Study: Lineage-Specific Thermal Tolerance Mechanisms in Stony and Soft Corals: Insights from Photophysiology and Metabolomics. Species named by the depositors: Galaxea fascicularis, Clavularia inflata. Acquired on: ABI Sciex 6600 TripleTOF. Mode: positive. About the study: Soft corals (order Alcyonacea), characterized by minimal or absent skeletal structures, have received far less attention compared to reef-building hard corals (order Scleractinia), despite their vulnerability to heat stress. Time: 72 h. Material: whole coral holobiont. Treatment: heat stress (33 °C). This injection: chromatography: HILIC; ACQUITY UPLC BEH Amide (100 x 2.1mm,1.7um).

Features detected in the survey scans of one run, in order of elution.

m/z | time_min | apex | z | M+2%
202.109 | 2.80 | 8.5e5 | - | -
177.088 | 2.80 | 8.1e5 | - | -
226.134 | 2.81 | 6.8e6 | - | -
595.246 | 2.81 | 5.1e6 | - | -
620.295 | 2.81 | 4.2e6 | - | -
113.035 | 2.81 | 4.0e6 | - | -
601.264 | 2.81 | 3.8e6 | - | -
546.320 | 2.81 | 2.2e6 | - | -
806.652 | 2.81 | 2.0e6 | 1 | -
632.272 | 2.81 | 1.7e6 | - | -
557.299 | 2.81 | 1.7e6 | - | -
452.374 | 2.81 | 1.2e6 | - | -
653.204 | 2.81 | 1.1e6 | - | -
298.119 | 2.81 | 1.0e6 | - | -
792.635 | 2.82 | 8.8e6 | 1 | 23
539.289 | 2.82 | 5.8e6 | - | -
331.284 | 2.82 | 3.5e6 | - | -
637.228 | 2.82 | 1.4e6 | - | -
95.086 | 2.82 | 1.3e6 | - | -
85.029 | 2.82 | 8.3e5 | - | -
194.118 | 2.84 | 8.3e6 | - | -
426.358 | 2.84 | 5.7e6 | 1 | -
446.327 | 2.84 | 5.4e6 | 1 | -
594.377 | 2.84 | 3.3e6 | 1 | -
116.071 | 2.84 | 1.3e6 | - | -
608.393 | 2.84 | 1.2e6 | - | -
684.576 | 2.85 | 8.1e6 | 1 | -
414.358 | 2.85 | 3.9e6 | 1 | -
778.619 | 2.85 | 3.2e6 | 1 | -
665.189 | 2.85 | 2.4e6 | 1 | -
480.332 | 2.85 | 9.0e5 | - | -
424.342 | 2.86 | 5.5e6 | 1 | -
764.603 | 2.86 | 5.4e6 | 1 | -
636.460 | 2.86 | 3.5e6 | 1 | -
861.668 | 2.86 | 2.5e6 | 1 | -
71.717 | 2.86 | 1.9e6 | - | -
712.571 | 2.86 | 1.2e6 | - | -
172.087 | 2.86 | 1.0e6 | - | -
859.655 | 2.86 | 8.2e5 | - | -
706.215 | 2.86 | 8.2e5 | - | -
724.572 | 2.86 | 8.2e5 | - | -
299.201 | 2.87 | 9.6e6 | 1 | -
656.546 | 2.87 | 6.5e6 | 1 | -
811.669 | 2.87 | 4.7e6 | 1 | -
156.150 | 2.87 | 3.9e6 | - | -
279.174 | 2.87 | 2.7e6 | - | -
251.179 | 2.87 | 2.5e6 | - | -
580.360 | 2.87 | 2.2e6 | 1 | -
279.243 | 2.87 | 1.6e6 | - | -
281.190 | 2.87 | 1.4e6 | - | -
253.195 | 2.87 | 1.3e6 | - | -
241.122 | 2.87 | 1.3e6 | - | -
269.190 | 2.87 | 1.2e6 | - | -
313.180 | 2.87 | 1.1e6 | - | -
833.640 | 2.87 | 1.0e6 | - | -
171.117 | 2.87 | 9.8e5 | - | -
664.454 | 2.87 | 9.0e5 | - | -
145.101 | 2.87 | 8.9e5 | - | -
119.086 | 2.87 | 8.2e5 | - | -
813.684 | 2.88 | 1.0e7 | 1 | 20
648.210 | 2.88 | 2.9e6 | 1 | -
511.256 | 2.88 | 2.5e6 | - | -
642.531 | 2.88 | 2.5e6 | 1 | -
646.191 | 2.88 | 2.5e6 | 1 | -
737.576 | 2.88 | 1.9e6 | - | -
750.587 | 2.88 | 1.6e6 | 1 | -
163.123 | 2.88 | 1.5e6 | - | -
799.668 | 2.88 | 1.4e6 | 1 | -
236.018 | 2.88 | 1.2e6 | - | -
341.268 | 2.88 | 1.0e6 | - | -
81.045 | 2.88 | 9.4e5 | - | -
215.104 | 2.88 | 8.2e5 | - | -
434.249 | 2.88 | 8.1e5 | - | -
138.043 | 2.89 | 1.1e7 | - | -
71.718 | 2.89 | 8.2e6 | - | -
172.133 | 2.89 | 6.2e6 | - | -
159.028 | 2.89 | 5.4e6 | - | -
785.653 | 2.89 | 4.5e6 | 1 | -
660.448 | 2.89 | 3.1e6 | 1 | -
71.605 | 2.89 | 2.9e6 | - | -
114.066 | 2.89 | 2.7e6 | - | -
398.327 | 2.89 | 1.8e6 | - | -
71.829 | 2.89 | 1.6e6 | - | -
110.035 | 2.89 | 1.3e6 | - | -
455.348 | 2.89 | 1.3e6 | - | -
152.082 | 2.89 | 9.7e5 | - | -
201.088 | 2.89 | 9.6e5 | - | -
874.072 | 2.89 | 9.4e5 | - | -
119.035 | 2.89 | 9.3e5 | - | -
96.081 | 2.89 | 9.3e5 | - | -
176.118 | 2.89 | 8.7e5 | - | -
103.050 | 2.89 | 8.3e5 | - | -
164.118 | 2.89 | 8.2e5 | - | -
221.095 | 2.90 | 3.3e6 | - | -
560.359 | 2.90 | 3.1e6 | - | -
642.435 | 2.90 | 2.1e6 | - | -
628.514 | 2.90 | 2.0e6 | - | -
160.061 | 2.90 | 1.1e6 | - | -
787.668 | 2.91 | 4.7e6 | 1 | 15
386.326 | 2.91 | 3.6e6 | - | -
531.375 | 2.91 | 2.6e6 | 1 | -
757.621 | 2.91 | 1.6e6 | - | -
258.135 | 2.91 | 1.2e6 | - | -
638.439 | 2.91 | 1.2e6 | - | -
816.700 | 2.91 | 8.7e5 | - | -
122.097 | 2.92 | 1.2e7 | 1 | -
118.065 | 2.92 | 1.9e6 | - | -
801.683 | 2.92 | 9.0e5 | - | -
126.077 | 2.94 | 5.0e6 | - | -
759.637 | 2.94 | 3.9e6 | 1 | -
729.591 | 2.94 | 2.6e6 | 1 | -
103.054 | 2.94 | 9.6e5 | - | -
710.557 | 2.94 | 8.7e5 | - | -
139.062 | 2.94 | 8.2e5 | - | -
372.311 | 2.95 | 5.0e6 | 1 | -
86.060 | 2.95 | 4.9e6 | - | -
548.394 | 2.95 | 3.7e6 | 1 | -
356.279 | 2.95 | 2.4e6 | - | -
789.552 | 2.95 | 1.8e6 | 1 | 60
141.139 | 2.95 | 1.6e6 | - | -
665.268 | 2.95 | 1.3e6 | - | -
980.079 | 2.95 | 8.4e5 | - | -
175.079 | 2.96 | 6.2e6 | 1 | -
174.124 | 2.96 | 5.1e6 | - | -
717.591 | 2.96 | 1.6e6 | 1 | -
186.077 | 2.96 | 1.2e6 | - | -
370.295 | 2.96 | 1.0e6 | - | -
158.118 | 2.97 | 8.0e6 | - | -
319.227 | 2.97 | 2.8e6 | - | -
574.467 | 2.97 | 2.0e6 | 1 | -
701.559 | 2.97 | 2.0e6 | 1 | -
517.361 | 2.97 | 1.3e6 | - | -
482.347 | 2.97 | 1.1e6 | - | -
492.369 | 2.97 | 1.1e6 | - | -
725.556 | 2.97 | 1.0e6 | - | -
283.205 | 2.97 | 1.0e6 | - | -
160.133 | 2.97 | 9.9e5 | - | -
939.509 | 2.97 | 8.2e5 | - | -
762.021 | 2.97 | 8.1e5 | - | -
522.378 | 2.98 | 8.3e6 | 1 | -
761.521 | 2.98 | 6.3e6 | 1 | 71
301.216 | 2.98 | 4.0e6 | 1 | -
78.175 | 2.98 | 2.4e6 | - | -
711.070 | 2.98 | 2.2e6 | - | -
177.044 | 2.98 | 1.7e6 | - | -
494.384 | 2.98 | 1.3e6 | - | -
472.399 | 2.98 | 1.0e6 | - | -
368.279 | 2.99 | 1.8e6 | - | -
676.442 | 2.99 | 1.5e6 | - | -
689.560 | 2.99 | 1.3e6 | - | -
97.040 | 2.99 | 9.3e5 | - | -
666.221 | 2.99 | 8.2e5 | - | -
503.344 | 3.00 | 7.3e6 | - | -
520.363 | 3.00 | 4.3e6 | - | -
524.409 | 3.00 | 3.9e6 | 1 | -
115.123 | 3.00 | 3.1e6 | - | -
623.178 | 3.00 | 1.4e6 | - | -
624.182 | 3.00 | 1.0e6 | - | -
500.394 | 3.01 | 3.4e6 | - | -
714.066 | 3.01 | 2.1e6 | - | -
712.068 | 3.01 | 1.8e6 | - | -
179.041 | 3.01 | 1.5e6 | - | -
819.074 | 3.01 | 1.3e6 | - | -
252.904 | 3.01 | 1.1e6 | - | -
165.088 | 3.01 | 1.1e6 | - | -
876.070 | 3.01 | 1.0e6 | - | -
450.249 | 3.01 | 1.0e6 | - | -
871.076 | 3.01 | 1.0e6 | - | -
271.084 | 3.01 | 9.0e5 | - | -
604.373 | 3.02 | 7.8e6 | 1 | -
561.366 | 3.02 | 6.9e6 | - | -
637.368 | 3.02 | 3.7e6 | 1 | -
715.063 | 3.02 | 3.3e6 | 1 | 49
137.082 | 3.02 | 2.0e6 | - | -
392.192 | 3.02 | 2.0e6 | - | -
612.374 | 3.02 | 1.9e6 | - | -
336.165 | 3.02 | 1.9e6 | - | -
338.050 | 3.02 | 1.8e6 | - | -
214.109 | 3.02 | 1.5e6 | - | -
603.363 | 3.02 | 1.5e6 | - | -
158.071 | 3.02 | 1.3e6 | - | -
597.342 | 3.02 | 1.1e6 | - | -
446.053 | 3.02 | 1.1e6 | - | -
140.591 | 3.02 | 1.0e6 | - | -
177.077 | 3.02 | 1.0e6 | - | -
392.244 | 3.02 | 1.0e6 | - | -
102.091 | 3.02 | 9.8e5 | - | -
174.124 | 3.03 | 1.0e7 | - | -
140.595 | 3.03 | 5.1e6 | - | -
498.379 | 3.03 | 2.8e6 | - | -
504.348 | 3.03 | 2.3e6 | - | -
347.194 | 3.03 | 2.2e6 | - | -
146.980 | 3.03 | 2.0e6 | - | -
554.058 | 3.03 | 1.7e6 | - | -
198.011 | 3.03 | 1.7e6 | - | -
140.718 | 3.03 | 1.5e6 | - | -
140.845 | 3.03 | 1.4e6 | - | -
873.074 | 3.03 | 1.4e6 | - | -
509.297 | 3.03 | 1.4e6 | - | -
317.211 | 3.03 | 1.4e6 | - | -
366.264 | 3.03 | 1.3e6 | - | -
115.050 | 3.03 | 1.2e6 | - | -
710.073 | 3.03 | 1.2e6 | - | -
875.070 | 3.03 | 1.1e6 | - | -
151.098 | 3.03 | 1.1e6 | - | -
336.053 | 3.03 | 8.9e5 | - | -
146.071 | 3.03 | 8.6e5 | - | -
538.373 | 3.04 | 1.1e7 | 1 | -
474.379 | 3.04 | 9.4e6 | 1 | -
713.067 | 3.04 | 3.5e6 | - | -
553.059 | 3.04 | 2.5e6 | - | -
660.447 | 3.04 | 2.3e6 | - | -
552.061 | 3.04 | 1.6e6 | - | -
940.514 | 3.04 | 1.0e6 | - | -
494.361 | 3.06 | 1.2e7 | 1 | 21
464.337 | 3.06 | 8.8e6 | - | -
550.373 | 3.06 | 2.5e6 | 1 | -
102.128 | 3.06 | 2.1e6 | - | -
340.047 | 3.06 | 1.3e6 | - | -
198.079 | 3.07 | 6.1e6 | - | -
801.608 | 3.07 | 2.5e6 | - | -
472.363 | 3.07 | 1.8e6 | - | -
426.322 | 3.07 | 1.3e6 | - | -
797.625 | 3.07 | 1.2e6 | - | -
872.605 | 3.07 | 1.2e6 | - | -
768.591 | 3.07 | 1.2e6 | - | -
668.582 | 3.07 | 1.1e6 | - | -
654.567 | 3.07 | 1.0e6 | - | -
480.345 | 3.08 | 8.4e6 | 1 | 6
516.390 | 3.08 | 5.8e6 | 1 | -
299.160 | 3.08 | 5.2e6 | - | -
342.264 | 3.08 | 4.4e6 | 1 | -
625.519 | 3.08 | 8.9e5 | - | -
175.060 | 3.09 | 3.7e6 | - | -
504.390 | 3.09 | 2.3e6 | - | -
85.029 | 3.09 | 2.3e6 | - | -
462.321 | 3.09 | 1.6e6 | 1 | -
117.055 | 3.09 | 1.5e6 | - | -
161.045 | 3.09 | 1.4e6 | - | -
215.053 | 3.09 | 9.3e5 | - | -
514.374 | 3.10 | 1.1e7 | 1 | -
493.237 | 3.10 | 4.6e6 | 1 | -
475.227 | 3.10 | 1.3e6 | - | -
312.326 | 3.10 | 1.2e6 | - | -
627.535 | 3.11 | 4.9e6 | 1 | 16
446.347 | 3.11 | 3.8e6 | 1 | -
488.312 | 3.11 | 3.1e6 | - | -
294.315 | 3.11 | 2.7e6 | 1 | -
524.276 | 3.11 | 1.7e6 | - | -
434.247 | 3.11 | 1.3e6 | - | -
504.276 | 3.11 | 9.5e5 | - | -
526.272 | 3.11 | 8.7e5 | - | -
340.248 | 3.12 | 5.0e6 | 1 | -
512.359 | 3.12 | 5.0e6 | 1 | -
144.982 | 3.12 | 4.4e6 | - | -
301.216 | 3.12 | 1.6e6 | - | -
204.087 | 3.12 | 1.5e6 | - | -
422.236 | 3.12 | 1.2e6 | - | -
119.086 | 3.12 | 1.1e6 | - | -
281.190 | 3.12 | 1.0e6 | - | -
91.054 | 3.12 | 1.0e6 | - | -
676.442 | 3.12 | 9.2e5 | - | -
758.569 | 3.12 | 8.4e5 | - | -
510.342 | 3.13 | 9.3e6 | 1 | -
452.314 | 3.13 | 8.0e6 | 1 | -
101.035 | 3.13 | 1.8e6 | - | -
488.358 | 3.13 | 1.7e6 | - | -
442.353 | 3.13 | 1.6e6 | - | -
313.180 | 3.13 | 1.2e6 | - | -
169.101 | 3.13 | 1.2e6 | - | -
361.274 | 3.13 | 1.2e6 | - | -
229.120 | 3.13 | 1.1e6 | - | -
250.907 | 3.13 | 1.0e6 | - | -
159.017 | 3.13 | 1.0e6 | - | -
145.101 | 3.13 | 9.5e5 | - | -
121.076 | 3.13 | 8.5e5 | - | -
255.137 | 3.13 | 8.4e5 | - | -
269.226 | 3.13 | 8.2e5 | - | -
251.179 | 3.14 | 3.7e6 | - | -
279.174 | 3.14 | 3.4e6 | - | -
129.066 | 3.14 | 2.4e6 | - | -
679.282 | 3.14 | 2.2e6 | - | -
419.254 | 3.14 | 2.2e6 | - | -
665.267 | 3.14 | 2.1e6 | 1 | -
406.259 | 3.14 | 1.9e6 | - | -
271.169 | 3.14 | 1.7e6 | - | -
241.122 | 3.14 | 1.5e6 | - | -
269.190 | 3.14 | 1.4e6 | - | -
553.332 | 3.14 | 1.4e6 | - | -
143.004 | 3.14 | 1.4e6 | - | -
81.045 | 3.14 | 1.1e6 | - | -
183.117 | 3.14 | 1.0e6 | - | -
118.065 | 3.14 | 9.9e5 | - | -
582.319 | 3.14 | 9.6e5 | - | -
225.164 | 3.14 | 9.6e5 | - | -
195.117 | 3.14 | 9.2e5 | - | -
185.133 | 3.14 | 9.0e5 | - | -
155.086 | 3.14 | 8.9e5 | - | -
157.101 | 3.14 | 8.8e5 | - | -
171.117 | 3.14 | 8.6e5 | - | -
175.050 | 3.14 | 8.4e5 | - | -
211.148 | 3.14 | 8.1e5 | - | -
546.355 | 3.16 | 3.7e6 | 1 | -
438.298 | 3.16 | 2.6e6 | - | -
275.074 | 3.16 | 1.9e6 | - | -
298.274 | 3.16 | 1.0e6 | - | -
152.082 | 3.16 | 9.1e5 | - | -
576.354 | 3.17 | 1.1e7 | 1 | -
542.324 | 3.17 | 3.4e6 | 1 | -
444.369 | 3.17 | 2.9e6 | - | -
538.424 | 3.17 | 1.6e6 | - | -
189.114 | 3.17 | 1.3e6 | - | -
440.338 | 3.17 | 1.3e6 | - | -
177.114 | 3.17 | 1.2e6 | - | -
177.088 | 3.17 | 8.7e5 | - | -
603.535 | 3.17 | 8.2e5 | - | -
610.432 | 3.18 | 6.5e6 | 1 | -
438.322 | 3.18 | 2.0e6 | 1 | -
430.354 | 3.18 | 1.9e6 | 1 | -
657.534 | 3.18 | 1.6e6 | 1 | -
127.073 | 3.18 | 1.4e6 | - | -
165.114 | 3.18 | 1.1e6 | - | -
172.087 | 3.18 | 1.1e6 | - | -
213.113 | 3.18 | 1.1e6 | - | -
294.134 | 3.18 | 9.7e5 | - | -
462.343 | 3.19 | 3.3e6 | - | -
299.160 | 3.19 | 3.0e6 | - | -
524.408 | 3.19 | 2.8e6 | - | -
480.332 | 3.19 | 2.1e6 | - | -
532.509 | 3.19 | 1.6e6 | 1 | -
592.349 | 3.19 | 1.3e6 | - | -
199.098 | 3.19 | 1.1e6 | - | -
201.113 | 3.19 | 1.1e6 | - | -
154.061 | 3.19 | 1.0e6 | - | -
104.107 | 3.20 | 7.2e6 | - | -
111.067 | 3.20 | 3.8e6 | - | -
166.072 | 3.20 | 1.9e6 | - | -
216.124 | 3.20 | 1.7e6 | - | -
516.309 | 3.20 | 1.6e6 | - | -
665.499 | 3.20 | 1.4e6 | - | -
554.286 | 3.20 | 1.1e6 | - | -
212.093 | 3.20 | 1.0e6 | - | -
180.113 | 3.20 | 9.5e5 | - | -
436.306 | 3.20 | 9.3e5 | - | -
643.518 | 3.21 | 1.2e7 | 1 | 12
428.337 | 3.21 | 1.0e7 | 1 | -
522.392 | 3.21 | 6.4e6 | 1 | -
518.323 | 3.21 | 6.3e6 | 1 | -
532.374 | 3.21 | 4.2e6 | 1 | -
198.124 | 3.21 | 3.6e6 | - | -
126.066 | 3.21 | 2.9e6 | - | -
625.507 | 3.21 | 2.7e6 | 1 | -
570.340 | 3.21 | 2.7e6 | - | -
500.483 | 3.21 | 2.5e6 | 1 | -
592.383 | 3.21 | 2.3e6 | 1 | -
526.293 | 3.21 | 1.6e6 | - | -
695.325 | 3.21 | 1.6e6 | 1 | -
588.375 | 3.21 | 1.5e6 | - | -
693.309 | 3.21 | 1.1e6 | - | -
478.331 | 3.21 | 1.0e6 | - | -
478.366 | 3.21 | 9.4e5 | - | -
254.129 | 3.21 | 9.2e5 | - | -
416.337 | 3.22 | 7.3e6 | 1 | -
156.150 | 3.22 | 2.0e6 | - | -
433.270 | 3.22 | 1.6e6 | - | -
417.174 | 3.22 | 1.4e6 | - | -
504.478 | 3.22 | 1.3e6 | - | -
629.502 | 3.22 | 1.3e6 | - | -
610.360 | 3.22 | 1.2e6 | 1 | -
180.102 | 3.23 | 8.9e6 | 1 | -
206.102 | 3.23 | 6.7e6 | - | -
628.443 | 3.23 | 4.4e6 | 1 | -
494.325 | 3.23 | 3.2e6 | 1 | -
175.079 | 3.23 | 2.0e6 | - | -
508.377 | 3.23 | 1.6e6 | - | -
188.093 | 3.23 | 1.6e6 | - | -
415.158 | 3.23 | 1.2e6 | - | -
396.275 | 3.23 | 8.3e5 | - | -
244.118 | 3.23 | 8.3e5 | - | -
489.344 | 3.24 | 1.2e7 | 1 | 5
582.401 | 3.24 | 7.9e6 | 1 | -
412.306 | 3.24 | 3.7e6 | 1 | -
414.322 | 3.24 | 3.7e6 | 1 | -
186.077 | 3.24 | 1.4e6 | - | -
159.067 | 3.24 | 1.2e6 | - | -
940.518 | 3.24 | 8.5e5 | 1 | -
177.051 | 3.24 | 8.3e5 | - | -
429.322 | 3.24 | 8.2e5 | - | -
450.335 | 3.25 | 9.4e6 | 1 | -
432.324 | 3.25 | 3.5e6 | - | -
194.118 | 3.25 | 2.4e6 | - | -
538.374 | 3.25 | 2.1e6 | 1 | -
126.103 | 3.25 | 9.5e5 | - | -
158.118 | 3.27 | 2.5e6 | - | -
480.309 | 3.27 | 2.4e6 | - | -
462.321 | 3.27 | 1.2e6 | - | -
494.361 | 3.27 | 9.5e5 | - | -
186.103 | 3.27 | 9.3e5 | - | -
887.494 | 3.27 | 8.4e5 | - | -
312.217 | 3.28 | 1.2e7 | 1 | -
